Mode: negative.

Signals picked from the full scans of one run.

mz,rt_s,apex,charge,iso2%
280.971,166,2.0e1,-,-
620.040,166,6.1e0,-,-
565.062,166,1.0e1,-,-
433.049,166,6.1e0,-,-
160.045,167,1.7e1,-,-
142.945,167,5.1e0,-,-
358.036,167,4.6e1,-,-
146.948,168,1.2e1,-,-
206.975,168,1.1e1,-,-
423.054,168,8.1e0,-,-
406.034,169,5.2e1,-,-
359.017,170,3.8e1,-,-
402.006,170,1.9e1,-,-
520.941,170,1.8e1,-,-
573.083,170,1.8e1,-,-
134.994,170,1.2e1,-,-
159.901,171,8.1e0,-,-
359.101,172,5.4e1,-,-
577.008,172,4.8e1,-,-
315.077,172,1.6e1,-,-
482.095,173,2.9e1,-,-
152.906,173,9.1e0,-,-
385.124,175,3.1e1,-,-
224.060,175,7.1e0,-,-
611.148,176,9.1e0,-,-
160.894,176,5.1e0,-,-
121.031,177,9.1e0,-,-
103.924,178,1.3e1,-,-
780.115,179,1.7e1,-,-
146.946,179,1.1e1,-,-
472.154,179,4.7e1,-,-
358.035,180,3.4e1,-,-
158.980,180,2.8e1,-,-
600.071,180,6.1e0,-,-
406.046,180,2.1e1,-,-
116.933,181,2.1e1,-,-
322.104,181,3.7e1,-,-
115.924,182,6.1e0,-,-
385.123,182,2.1e1,-,-
518.173,182,8.1e0,-,-
620.040,183,7.1e0,-,-
118.996,183,1.1e1,-,-
306.074,186,1.1e1,-,-
373.086,187,1.2e1,-,-
162.899,187,1.1e1,-,-
145.937,187,8.1e0,-,-
643.166,188,5.1e0,-,-
206.972,188,1.8e1,-,-
183.019,188,1.6e1,-,-
146.942,188,1.3e1,-,-
306.080,188,8.1e0,-,-
511.101,189,5.8e0,-,-
472.038,190,1.6e1,-,-
361.058,190,1.5e1,-,-
754.102,190,1.1e1,-,-
113.030,190,1.1e1,-,-
393.101,190,4.5e1,-,-
161.051,190,8.1e0,-,-
118.992,191,5.8e0,-,-
134.993,192,1.2e1,-,-
385.120,193,3.0e1,-,-
159.100,194,1.7e1,-,-
142.946,194,7.1e0,-,-
135.048,194,5.4e1,-,-
406.033,194,1.4e1,-,-
134.986,194,1.0e1,-,-
358.032,195,2.6e1,-,-
179.045,195,1.5e1,-,-
514.172,196,4.4e1,-,-
102.954,196,2.2e1,-,-
162.899,196,9.1e0,-,-
112.989,196,8.1e0,-,-
137.013,197,5.7e1,-,-
486.055,197,4.1e1,-,-
713.242,198,3.9e1,1,-
784.158,198,5.9e1,-,-
766.153,198,4.2e1,-,-
344.079,199,2.2e1,-,-
343.076,199,5.8e1,-,-
918.261,199,1.8e1,-,-
145.939,199,7.1e0,-,-
654.165,200,1.8e1,-,-
145.934,200,6.1e0,-,-
103.922,201,1.3e1,-,-
785.162,203,1.7e1,-,-
319.097,203,3.7e1,-,-
587.038,203,3.5e1,-,-
821.180,204,5.9e1,1,-
944.180,204,4.0e1,-,-
184.872,204,8.1e0,-,-
978.128,204,5.5e1,-,-
152.901,204,3.8e1,-,-
921.083,204,3.2e1,-,-
495.924,204,3.0e1,-,-
194.929,204,2.1e1,-,-
420.012,204,1.9e1,-,-
179.885,204,1.2e1,-,-
477.048,205,6.4e1,-,-
290.991,205,6.4e1,-,-
935.081,205,4.7e1,-,-
997.075,205,3.6e1,-,-
499.978,205,4.9e1,-,-
529.020,205,3.0e1,-,-
546.978,206,6.2e1,-,-
541.988,206,4.3e1,-,-
517.023,206,3.3e1,-,-
311.928,206,2.7e1,-,-
332.018,206,1.5e1,-,-
451.572,206,1.5e1,-,-
208.043,207,5.3e1,-,-
531.047,207,4.6e1,-,-
464.043,208,1.6e1,-,-
137.015,209,5.0e1,-,-
358.037,209,1.7e1,-,-
277.079,210,1.7e1,-,-
183.020,210,1.3e1,-,-
369.136,211,1.7e1,-,-
549.978,211,5.1e0,-,-
144.051,212,1.3e1,-,-
162.989,212,1.1e1,-,-
117.931,213,7.1e0,-,-
408.135,214,2.7e1,-,-
680.226,214,2.0e1,-,-
479.039,214,1.0e1,-,-
135.049,214,1.5e1,-,-
183.018,214,1.5e1,-,-
785.173,215,1.3e1,-,-
747.258,215,9.1e0,-,-
160.896,215,9.1e0,-,-
190.933,215,8.5e0,-,-
146.941,215,1.4e1,-,-
483.204,216,1.5e1,-,-
452.051,216,1.0e1,-,-
161.896,216,5.1e0,-,-
103.926,217,1.2e1,-,-
453.038,217,7.1e0,-,-
162.898,217,7.1e0,-,-
115.921,218,6.1e0,-,-
1133.330,218,1.6e1,-,-
151.044,218,1.1e1,-,-
134.990,219,1.2e1,-,-
183.021,219,1.7e1,-,-
137.013,220,4.7e1,-,-
178.985,220,1.5e1,-,-
479.054,220,8.0e0,-,-
581.192,221,6.0e1,-,-
736.183,221,2.8e1,-,-
102.951,221,2.2e1,-,-
145.937,221,1.0e1,-,-
429.831,221,6.1e0,-,-
358.034,222,1.2e1,-,-
103.921,223,1.9e1,-,-
146.064,223,1.2e1,-,-
351.125,223,5.7e1,-,-
162.986,223,1.2e1,-,-
891.097,224,2.8e1,-,-
753.214,224,1.1e1,-,-
159.897,224,5.1e0,-,-
890.122,225,4.5e1,-,-
1135.327,225,3.7e1,-,-
810.153,225,2.3e1,-,-
746.631,225,1.4e1,-,-
938.058,225,4.7e1,-,-
1532.353,225,3.0e1,-,-
885.103,225,2.0e1,-,-
747.270,225,6.3e0,-,-
359.016,226,4.8e1,-,-
445.024,226,3.2e1,-,-
101.026,226,1.6e1,-,-
442.022,226,1.5e1,-,-
183.018,226,1.3e1,-,-
492.112,227,2.4e1,-,-
102.950,227,1.9e1,-,-
583.206,228,5.5e1,-,-
434.069,229,4.5e1,-,-
784.158,229,3.4e1,-,-
841.195,230,6.1e1,-,-
600.087,230,3.4e1,-,-
443.052,230,2.1e1,-,-
371.102,230,1.7e1,-,-
842.221,230,3.9e1,-,-
371.108,230,3.1e1,-,-
232.042,230,2.4e1,-,-
893.127,230,2.1e1,-,-
149.028,230,1.5e1,-,-
855.197,231,5.1e1,-,-
237.081,231,4.6e1,-,-
876.168,231,4.6e1,-,-
608.184,231,3.9e1,-,-
455.098,231,3.3e1,-,-
417.111,231,3.2e1,-,-
151.047,231,1.3e1,-,-
116.931,231,4.6e1,-,-
990.221,231,3.7e1,-,-
305.974,231,2.8e1,-,-
971.105,231,2.7e1,-,-
113.025,231,2.1e1,-,-
787.215,231,1.8e1,-,-
970.082,232,3.9e1,-,-
553.189,232,3.4e1,-,-
